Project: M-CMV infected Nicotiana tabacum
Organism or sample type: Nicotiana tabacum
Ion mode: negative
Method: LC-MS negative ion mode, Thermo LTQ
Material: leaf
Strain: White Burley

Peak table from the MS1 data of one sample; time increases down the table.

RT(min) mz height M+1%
3.10 730.3 6.8e2 -
3.10 451.1 6.1e2 -
3.10 441.2 6.1e2 -
3.10 491.3 5.4e2 -
3.10 617.4 5.3e2 -
3.10 478.3 7.2e2 -
3.10 434.3 6.0e2 -
3.11 90.2 2.2e3 -
3.12 146.0 5.5e3 -
3.12 479.3 2.7e3 40
3.12 542.2 6.6e2 -
3.12 319.4 5.5e2 -
3.12 487.3 5.4e2 -
3.13 272.2 2.0e3 -
3.13 453.1 5.4e2 -
3.13 604.6 5.3e2 -
3.14 214.2 2.7e3 -
3.14 869.4 1.8e3 41
3.14 409.2 8.2e2 -
3.15 450.2 1.3e3 -
3.15 423.3 5.8e2 -
3.15 587.4 9.4e2 52
3.15 425.3 9.3e2 -
3.15 335.2 7.1e2 -
3.15 514.3 5.5e2 -
3.16 279.3 1.5e3 -
3.16 429.2 1.4e3 -
3.16 361.3 1.3e3 -
3.16 393.3 1.2e3 -
3.16 300.2 1.2e3 -
3.16 316.0 1.1e3 -
3.16 282.1 9.8e2 -
3.16 359.2 8.6e2 -
3.16 423.9 8.0e2 -
3.16 751.2 7.6e2 -
3.16 516.2 6.5e2 -
3.16 529.1 6.2e2 -
3.17 327.1 4.6e3 -
3.17 329.1 2.1e3 -
3.17 289.1 1.3e3 -
